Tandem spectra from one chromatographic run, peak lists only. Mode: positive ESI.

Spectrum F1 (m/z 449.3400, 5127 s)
123.1338 (11) | 141.1407 (26) | 142.1603 (23) | 206.2362 (8) | 239.1284 (6) | 259.2009 (5) | 281.1369 (6) | 287.2602 (8) | 289.2328 (8) | 290.2331 (18) |
291.2339 (22) | 293.0863 (6) | 304.0793 (6) | 307.2531 (15) | 308.1938 (15) | 309.3035 (14) | 331.0319 (10) | 334.3399 (7) | 335.2251 (6) | 351.3095 (5) |
363.9711 (9) | 365.0881 (30) | 367.2065 (18) | 374.1521 (6) | 378.6726 (6) | 389.1866 (52) | 390.1930 (15) | 391.2602 (42) | 392.2260 (10) | 403.4163 (11) |
406.2780 (6) | 407.3347 (17) | 431.4966 (100) | 432.3669 (50) | 433.1411 (17) | 441.1060 (7)

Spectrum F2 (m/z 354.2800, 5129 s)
103.0844 (100) | 118.1236 (47) | 175.1344 (61) | 337.2921 (28)

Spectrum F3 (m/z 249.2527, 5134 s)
118.1226 (38) | 132.1382 (100) | 192.1380 (4)

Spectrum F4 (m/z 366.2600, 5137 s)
142.0746 (12) | 154.1192 (51) | 174.1506 (10) | 179.0636 (16) | 205.1242 (9) | 222.1674 (11) | 225.1368 (23) | 235.0403 (19) | 236.0874 (7) | 239.2578 (13) |
253.2735 (17) | 264.2126 (9) | 267.2154 (9) | 268.8687 (15) | 279.1813 (12) | 280.2646 (15) | 282.6908 (18) | 298.1643 (18) | 305.0594 (8) | 306.2231 (37) |
307.2068 (40) | 308.1237 (44) | 309.2787 (96) | 320.3126 (9) | 321.2515 (12) | 322.2368 (18) | 324.1434 (25) | 325.2623 (9) | 330.2666 (27) | 331.2845 (22) |
338.3172 (19) | 339.2888 (12) | 346.9158 (9) | 348.4149 (100) | 349.3745 (88) | 357.3472 (11)

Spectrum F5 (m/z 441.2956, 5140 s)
110.9570 (10) | 129.0225 (15) | 139.0338 (13) | 171.1032 (8) | 185.0876 (25) | 213.0182 (9) | 239.2677 (11) | 269.2015 (12) | 281.2672 (9) | 283.2996 (7) |
291.1820 (10) | 295.8367 (7) | 297.1289 (6) | 301.2291 (6) | 311.2057 (11) | 315.1437 (37) | 335.2541 (7) | 351.1870 (8) | 355.9529 (16) | 357.1468 (42) |
357.9248 (16) | 359.2702 (10) | 365.1480 (11) | 369.3023 (7) | 371.1838 (10) | 381.0712 (58) | 382.2425 (7) | 383.1294 (38) | 384.1038 (6) | 393.2116 (7) |
399.3652 (11) | 405.3488 (13) | 422.7245 (8) | 423.3586 (100) | 424.3114 (44) | 432.8890 (10)

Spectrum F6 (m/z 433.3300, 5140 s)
98.9840 (100) | 109.1004 (4) | 149.0229 (10) | 208.9515 (8) | 210.9495 (12) | 392.8474 (4)

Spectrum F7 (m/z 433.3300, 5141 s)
85.0983 (33) | 99.0415 (16) | 127.0616 (57) | 141.1177 (40) | 148.9784 (5) | 154.1152 (7) | 225.2108 (5) | 235.2401 (10) | 238.8892 (6) | 269.1108 (11) |
275.0483 (83) | 289.1440 (85) | 293.2488 (42) | 302.1709 (9) | 307.2610 (24) | 318.8970 (17) | 320.0930 (5) | 320.9048 (100) | 322.9997 (57) | 329.2047 (12) |
331.3993 (9) | 345.1670 (6) | 348.0703 (10) | 348.8125 (8) | 357.3678 (5) | 359.1667 (10) | 373.3147 (11) | 374.1895 (8) | 375.1772 (13) | 377.3315 (14) |
390.4451 (7) | 391.3067 (5) | 415.4172 (82) | 416.3694 (42) | 417.5096 (6) | 424.9929 (13)

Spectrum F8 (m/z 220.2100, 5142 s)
72.0477 (15) | 94.1031 (7) | 105.0876 (5) | 112.1087 (7) | 116.1386 (8) | 122.0580 (6) | 140.0493 (6) | 148.1103 (12) | 158.9387 (5) | 160.1169 (38) |
161.1590 (25) | 162.0987 (19) | 163.1987 (24) | 164.1599 (18) | 165.2056 (4) | 178.1651 (32) | 179.1323 (18) | 192.1701 (3) | 202.2322 (43) | 203.2412 (100)

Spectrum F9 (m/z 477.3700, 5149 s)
221.2608 (5) | 255.2217 (6) | 269.1909 (4) | 285.2841 (4) | 306.1287 (7) | 309.2353 (4) | 343.3139 (8) | 347.3823 (6) | 358.9013 (15) | 359.9910 (9) |
360.8772 (6) | 365.3127 (5) | 373.3218 (7) | 380.1364 (5) | 392.3162 (11) | 393.1357 (7) | 395.0608 (4) | 404.3742 (6) | 407.4744 (5) | 415.3890 (5) |
416.4130 (8) | 417.3415 (22) | 418.0721 (18) | 419.2878 (24) | 420.1897 (7) | 429.2688 (5) | 433.4945 (9) | 434.2447 (4) | 435.6794 (11) | 436.3863 (9) |
440.7249 (5) | 442.3735 (5) | 459.3933 (100) | 460.3155 (64) | 461.3160 (13) | 468.8343 (10)

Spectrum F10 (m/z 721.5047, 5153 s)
184.1154 (35) | 283.1358 (10) | 343.0443 (12) | 361.3331 (18) | 370.4285 (10) | 469.2744 (15) | 483.5024 (21) | 505.4778 (15) | 507.4659 (10) | 511.3992 (12) |
526.2793 (10) | 532.3475 (15) | 537.4516 (16) | 547.4519 (18) | 563.3080 (16) | 571.3411 (13) | 575.5943 (16) | 591.9698 (12) | 595.4055 (93) | 597.5006 (22) |
606.8479 (23) | 609.6648 (18) | 610.8367 (13) | 633.2855 (17) | 636.2509 (57) | 637.3661 (19) | 643.7944 (11) | 661.3992 (81) | 663.7043 (43) | 665.5603 (10) |
679.4376 (14) | 684.8640 (17) | 686.8414 (15) | 702.7775 (44) | 703.6721 (100) | 704.7499 (42)

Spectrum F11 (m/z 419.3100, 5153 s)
149.0229 (30) | 359.8352 (3) | 360.8379 (100)

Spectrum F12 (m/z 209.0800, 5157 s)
112.0243 (3) | 124.1245 (3) | 148.9774 (85) | 151.1324 (4) | 152.0983 (14) | 153.0937 (4) | 165.1641 (5) | 166.1012 (8) | 167.0933 (49) | 181.1939 (3) |
189.7828 (4) | 191.0258 (100) | 191.9220 (5)

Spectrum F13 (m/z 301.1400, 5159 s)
97.1311 (9) | 120.9697 (10) | 140.0961 (11) | 145.0185 (9) | 151.1134 (16) | 171.0752 (7) | 177.0950 (5) | 179.1320 (14) | 198.2459 (11) | 202.2126 (8) |
212.2204 (4) | 213.2549 (25) | 218.2383 (16) | 219.1250 (10) | 223.0807 (5) | 230.2412 (8) | 235.2401 (9) | 238.2072 (4) | 240.2386 (65) | 241.2230 (30) |
242.0025 (10) | 243.1528 (18) | 244.2452 (26) | 245.0919 (50) | 255.1992 (10) | 256.9659 (15) | 259.2292 (27) | 260.1992 (5) | 266.1195 (6) | 267.2868 (4) |
268.8390 (8) | 272.0555 (3) | 282.2225 (7) | 283.2615 (100) | 284.2466 (24)

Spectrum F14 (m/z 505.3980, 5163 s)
123.1255 (6) | 235.2228 (4) | 248.8410 (4) | 278.2363 (6) | 281.2782 (6) | 283.1135 (17) | 285.2855 (5) | 307.3228 (4) | 335.2036 (5) | 343.1697 (16) |
357.3066 (5) | 360.2560 (4) | 365.3265 (9) | 373.3250 (4) | 389.2703 (9) | 417.1990 (11) | 420.0082 (21) | 421.1142 (4) | 423.7755 (5) | 431.3944 (8) |
432.2398 (10) | 437.3366 (4) | 442.0661 (4) | 445.2819 (28) | 446.2553 (6) | 447.3331 (32) | 448.1648 (7) | 458.4113 (7) | 460.8430 (16) | 463.0540 (12) |
464.4028 (6) | 469.4911 (6) | 487.4480 (100) | 488.5461 (17) | 496.1994 (6) | 497.0576 (18)

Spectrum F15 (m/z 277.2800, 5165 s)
132.0825 (30) | 146.1625 (100) | 249.2202 (4) | 259.2136 (14) | 260.3150 (4)

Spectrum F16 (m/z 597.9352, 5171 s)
311.2459 (9) | 368.3844 (10) | 370.0607 (13) | 371.3318 (11) | 375.0799 (11) | 398.2761 (12) | 404.2367 (11) | 413.3481 (16) | 428.2529 (12) | 431.4036 (12) |
440.0300 (17) | 480.2966 (10) | 492.1692 (12) | 498.2907 (16) | 507.3786 (10) | 511.0281 (17) | 513.2955 (40) | 514.4692 (12) | 516.2560 (11) | 521.5873 (21) |
524.5510 (11) | 537.9806 (79) | 538.6223 (11) | 539.5363 (34) | 540.3931 (17) | 541.1794 (19) | 552.3818 (12) | 553.7280 (12) | 557.9568 (9) | 561.5366 (12) |
562.5820 (11) | 571.3589 (11) | 579.6000 (95) | 580.5828 (69) | 581.5622 (100) | 589.9571 (24)

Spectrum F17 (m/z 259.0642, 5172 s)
90.0516 (4) | 104.1318 (8) | 145.0248 (4) | 156.0374 (3) | 162.0979 (100) | 171.1157 (7) | 183.1966 (4) | 185.1682 (31) | 199.1339 (40) | 200.1571 (12) |
201.1236 (14) | 202.2223 (22) | 203.0949 (10) | 212.2044 (5) | 213.0847 (7) | 216.1693 (7) | 217.2131 (36) | 223.1476 (4) | 224.2724 (6) | 227.1870 (4) |
229.1572 (20) | 231.2073 (13) | 240.1768 (15) | 241.2114 (44) | 242.1512 (15)

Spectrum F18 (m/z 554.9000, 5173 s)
313.2575 (5) | 314.2770 (3) | 421.1764 (4) | 450.6682 (4) | 469.2496 (6) | 470.3008 (11) | 494.2450 (8) | 495.2395 (10) | 496.3608 (7) | 497.3192 (12) |
510.3814 (3) | 536.5347 (21) | 537.7274 (100) | 538.6227 (9)

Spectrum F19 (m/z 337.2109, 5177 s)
105.0442 (3) | 123.1464 (5) | 125.1505 (3) | 135.1117 (5) | 161.1276 (6) | 179.1641 (8) | 181.0944 (3) | 183.1975 (6) | 191.2024 (5) | 193.1277 (6) |
205.2040 (4) | 209.1400 (4) | 221.2090 (5) | 223.2291 (6) | 238.2417 (7) | 239.2638 (5) | 241.1244 (4) | 245.1370 (3) | 253.2706 (8) | 262.1775 (3) |
265.2082 (7) | 274.2859 (6) | 275.1765 (4) | 277.2361 (26) | 279.1425 (20) | 280.3279 (6) | 281.2945 (9) | 291.3473 (8) | 292.2032 (8) | 293.1021 (5) |
295.2149 (9) | 301.3380 (3) | 302.2551 (8) | 319.2327 (100) | 320.1714 (27)

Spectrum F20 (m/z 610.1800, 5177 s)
149.0446 (15) | 167.0550 (5) | 221.0840 (25) | 239.0946 (15) | 281.0504 (13) | 285.0089 (31) | 296.3306 (5) | 297.3343 (6) | 299.0609 (23) | 344.9756 (5) |
352.3922 (4) | 353.3966 (6) | 355.0694 (100) | 400.9832 (8) | 415.0361 (9) | 418.9942 (8) | 591.6618 (9)

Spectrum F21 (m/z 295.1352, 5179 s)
138.1357 (4) | 163.1759 (3) | 180.1523 (10) | 181.2193 (27) | 182.2129 (8) | 183.1298 (6) | 196.1510 (22) | 198.2256 (4) | 199.2367 (4) | 209.2394 (5) |
220.2021 (16) | 221.1913 (6) | 225.1695 (4) | 235.1729 (15) | 236.2565 (7) | 237.1877 (23) | 238.1774 (100) | 253.2129 (8) | 259.2067 (9) | 261.2924 (3) |
263.3044 (3) | 277.2385 (77) | 278.2297 (48)

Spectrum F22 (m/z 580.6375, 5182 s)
268.2965 (5) | 301.2006 (9) | 302.1516 (13) | 463.3468 (4) | 493.4200 (4) | 495.4091 (6) | 496.2180 (4) | 520.4016 (20) | 521.3606 (8) | 522.4213 (13) |
523.4465 (4) | 536.5626 (4) | 562.6772 (100) | 563.6874 (76) | 564.4826 (5) | 572.2050 (5)

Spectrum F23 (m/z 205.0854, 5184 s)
74.0978 (4) | 101.1174 (6) | 113.0879 (3) | 113.8581 (5) | 121.1456 (7) | 123.1385 (8) | 125.1502 (5) | 143.1063 (4) | 144.9871 (5) | 146.9467 (12) |
149.1109 (75) | 161.1103 (8) | 163.0731 (100) | 164.0211 (30) | 177.2103 (6) | 187.2230 (35) | 188.1528 (14)

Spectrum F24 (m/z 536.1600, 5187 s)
149.0445 (33) | 167.0549 (13) | 221.0839 (8) | 223.0627 (7) | 239.0943 (5) | 281.0503 (44) | 299.0608 (85) | 302.9081 (9) | 304.9031 (4) | 320.9182 (18) |
322.9137 (8) | 341.0167 (5) | 344.9753 (11) | 358.8429 (11) | 359.0270 (13) | 392.8497 (5) | 415.0351 (45) | 417.8557 (49) | 433.8503 (7) | 434.8581 (10) |
451.8610 (15) | 476.7579 (12) | 476.8687 (100) | 494.8790 (5) | 503.1055 (7)

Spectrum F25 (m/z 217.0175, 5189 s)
125.1372 (4) | 135.1550 (4) | 155.0975 (9) | 156.0007 (3) | 157.1006 (100) | 158.0519 (35) | 173.0979 (9) | 175.9732 (42) | 181.0685 (3) | 188.2196 (4) |
198.2546 (4) | 199.1136 (33) | 200.1202 (13)

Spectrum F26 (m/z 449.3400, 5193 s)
85.0801 (7) | 86.0464 (8) | 99.1328 (9) | 123.1305 (6) | 130.9536 (5) | 227.0772 (6) | 231.0128 (5) | 237.7430 (5) | 277.2571 (8) | 281.2790 (7) |
290.2505 (22) | 291.2196 (12) | 309.2818 (5) | 323.3657 (4) | 347.2018 (5) | 349.0905 (7) | 351.3159 (5) | 360.0292 (6) | 364.1700 (14) | 365.0904 (17) |
367.1673 (10) | 375.2324 (7) | 376.0620 (4) | 377.0795 (5) | 389.2718 (30) | 390.2501 (7) | 391.2258 (24) | 392.1117 (8) | 393.3786 (5) | 403.3018 (9) |
405.3455 (5) | 413.4095 (10) | 431.3950 (100) | 432.4755 (26) | 433.2787 (10) | 435.2740 (5)

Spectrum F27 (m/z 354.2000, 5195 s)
103.0486 (100) | 118.1059 (50) | 175.0539 (66) | 337.2711 (33)

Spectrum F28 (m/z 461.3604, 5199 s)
85.1178 (21) | 136.9948 (10) | 141.1371 (70) | 148.9358 (8) | 155.1341 (60) | 179.1555 (7) | 225.1919 (9) | 255.0619 (20) | 267.0820 (13) | 289.1049 (81) |
303.1219 (51) | 307.2888 (34) | 321.3796 (23) | 347.4102 (12) | 359.3037 (7) | 362.3640 (7) | 375.9781 (21) | 377.4059 (19) | 386.2000 (9) | 387.3025 (7) |
389.2014 (10) | 399.3596 (22) | 400.2472 (8) | 401.2757 (33) | 402.1925 (14) | 403.2191 (49) | 403.9840 (8) | 405.4171 (7) | 417.1029 (11) | 417.9859 (8) |
419.3882 (9) | 420.3800 (7) | 426.3290 (6) | 443.3627 (100) | 444.3072 (36) | 452.9999 (41)

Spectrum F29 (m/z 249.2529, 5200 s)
118.1225 (37) | 132.1381 (100) | 192.1378 (4)

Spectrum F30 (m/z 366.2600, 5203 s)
97.0952 (6) | 117.9887 (5) | 132.1725 (4) | 154.1569 (13) | 177.1084 (4) | 183.0826 (7) | 192.1772 (6) | 193.0741 (4) | 219.8510 (6) | 221.1404 (4) |
225.2144 (5) | 253.1098 (4) | 267.1043 (14) | 271.2679 (6) | 278.2667 (6) | 279.1070 (10) | 281.1389 (11) | 284.0250 (4) | 285.0473 (10) | 292.0944 (8) |
294.2680 (8) | 303.2649 (4) | 305.1928 (16) | 306.1199 (46) | 307.0624 (16) | 308.2191 (19) | 309.0692 (21) | 323.3004 (16) | 324.2820 (12) | 326.1252 (4) |
330.2832 (15) | 334.1126 (4) | 338.9975 (5) | 348.3203 (100) | 349.2631 (66) | 349.9489 (4)

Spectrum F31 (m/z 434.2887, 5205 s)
99.1125 (10) | 100.1051 (14) | 141.1259 (8) | 149.1357 (16) | 162.0744 (17) | 178.0947 (25) | 210.1366 (16) | 211.0146 (8) | 274.1335 (10) | 275.2494 (13) |
276.2094 (41) | 289.2594 (25) | 290.2551 (53) | 293.2330 (24) | 294.1942 (14) | 302.1764 (12) | 320.9697 (25) | 322.9556 (98) | 325.0397 (8) | 328.1196 (13) |
331.1889 (12) | 335.2466 (14) | 341.1520 (8) | 347.3435 (19) | 349.0159 (57) | 349.8201 (13) | 352.2153 (39) | 374.1036 (32) | 375.1040 (19) | 376.2298 (87) |
377.3016 (10) | 390.2150 (17) | 393.2660 (12) | 398.7138 (13) | 416.3479 (100) | 417.3900 (83)

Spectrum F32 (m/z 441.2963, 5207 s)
129.0999 (27) | 142.0586 (8) | 185.1265 (37) | 201.2188 (11) | 213.1803 (12) | 218.1796 (10) | 239.2987 (14) | 251.0227 (9) | 270.1438 (14) | 283.2534 (10) |
291.0048 (8) | 291.8420 (15) | 309.2773 (10) | 311.2588 (15) | 315.1833 (74) | 316.1263 (14) | 327.3607 (10) | 329.1553 (12) | 333.3654 (14) | 342.1200 (9) |
353.4164 (10) | 355.0249 (10) | 356.1397 (17) | 357.2124 (73) | 367.3259 (24) | 368.9305 (9) | 370.8490 (10) | 381.2880 (100) | 383.2919 (28) | 393.4476 (9) |
396.9897 (13) | 399.3553 (25) | 406.3824 (9) | 422.7389 (22) | 424.4479 (82) | 432.7121 (28)

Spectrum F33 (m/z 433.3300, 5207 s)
98.9840 (100) | 139.1716 (3) | 149.0230 (13) | 154.1199 (9) | 167.0687 (4) | 169.9431 (4) | 208.9522 (24) | 210.9494 (27) | 211.0928 (4) | 215.2235 (4) |
238.9986 (5) | 259.1498 (4) | 392.8470 (5) | 411.9977 (4)

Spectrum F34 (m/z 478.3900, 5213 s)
263.9007 (19) | 281.9114 (11) | 304.9034 (18) | 322.9140 (36) | 359.8426 (7) | 360.8378 (57) | 418.8545 (21) | 419.8514 (100) | 437.8612 (4)

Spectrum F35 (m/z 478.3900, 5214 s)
179.0910 (13) | 244.2457 (7) | 301.2527 (8) | 331.2099 (6) | 333.1725 (7) | 347.3240 (10) | 357.2200 (15) | 359.7931 (15) | 360.9318 (30) | 361.9539 (7) |
364.1467 (6) | 374.0457 (7) | 376.2233 (6) | 391.3585 (12) | 393.1259 (13) | 393.7668 (18) | 403.3938 (9) | 405.3272 (13) | 406.4679 (6) | 415.4100 (22) |
417.2266 (8) | 418.2421 (18) | 419.1651 (36) | 420.1187 (35) | 421.1555 (11) | 427.7251 (11) | 433.2661 (20) | 434.0431 (9) | 434.7340 (12) | 436.2366 (9) |
442.7597 (13) | 450.4507 (7) | 459.5614 (11) | 460.3732 (100) | 461.4293 (69) | 462.3052 (6)

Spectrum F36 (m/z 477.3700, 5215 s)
211.0781 (9) | 237.1518 (8) | 239.0573 (5) | 253.1635 (11) | 274.7307 (6) | 277.2300 (5) | 279.2114 (7) | 291.3391 (8) | 304.2130 (11) | 305.3547 (6) |
357.2187 (6) | 359.1741 (10) | 373.2422 (6) | 374.2614 (6) | 375.8588 (10) | 392.2477 (12) | 393.1523 (11) | 395.3195 (8) | 399.4641 (6) | 403.2280 (17) |
405.4198 (5) | 417.0961 (31) | 418.0346 (28) | 419.1655 (40) | 420.1135 (11) | 421.3915 (6) | 432.7177 (11) | 434.3112 (5) | 441.3420 (6) | 445.4411 (7) |
455.4376 (5) | 458.7747 (9) | 459.4284 (100) | 460.3034 (80) | 461.3266 (6) | 469.0850 (16)

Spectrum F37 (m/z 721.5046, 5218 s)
106.8986 (9) | 117.9715 (6) | 152.8042 (7) | 158.0540 (6) | 184.0728 (100) | 184.7775 (6) | 185.0781 (10) | 195.1036 (6) | 229.8164 (6) | 261.3042 (7) |
279.9722 (7) | 405.9345 (7) | 433.1150 (6) | 595.3358 (12)

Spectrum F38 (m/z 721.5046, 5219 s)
184.2107 (35) | 381.3841 (9) | 396.4249 (14) | 397.2897 (10) | 437.3668 (20) | 463.4174 (12) | 465.3260 (10) | 469.2455 (16) | 478.5784 (20) | 527.3362 (19) |
548.5416 (10) | 551.8282 (15) | 565.6342 (11) | 572.4728 (19) | 575.5652 (30) | 579.1013 (14) | 579.7400 (16) | 580.6566 (13) | 591.7906 (15) | 595.4167 (72) |
596.3971 (24) | 603.3622 (9) | 610.4093 (11) | 636.1532 (28) | 637.2061 (16) | 658.6903 (18) | 659.7335 (14) | 660.8715 (15) | 661.7959 (59) | 663.1189 (29) |
664.9349 (9) | 678.3245 (19) | 691.8680 (14) | 702.7655 (46) | 703.7534 (100) | 704.6929 (34)

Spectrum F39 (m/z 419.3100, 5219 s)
149.0229 (28) | 360.8379 (100) | 378.8491 (4)

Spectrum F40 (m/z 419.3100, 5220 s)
127.1149 (58) | 149.0219 (19) | 275.0794 (100) | 293.1827 (25) | 326.9420 (4) | 334.1271 (3) | 344.9131 (3) | 359.2712 (7) | 361.0682 (6) | 401.3246 (16) |
402.3769 (9)

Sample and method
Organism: Homo sapiens
MS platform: LTQ Orbitrap Velos
Preparation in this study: MPLEx chloroform/methanol extraction; lipid (organic) phase analysed by LC-MS/MS on LTQ Orbitrap Velos, positive mode, HSS T3 column.
Study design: Primary human airway epithelial cells were infected with icMERS-CoV or mock-infected and collected over a time course (0 to 48 h) for lipidomics. The design allows comparison of infected versus mock cells at matched time points.
Run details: treatment: mock infection; time: 48 h; extract: MPLEx chloroform/methanol, organic phase; method: lipidomics, positive mode, LTQ Orbitrap Velos, HSS T3 column; material: primary human airway epithelial cells
Study: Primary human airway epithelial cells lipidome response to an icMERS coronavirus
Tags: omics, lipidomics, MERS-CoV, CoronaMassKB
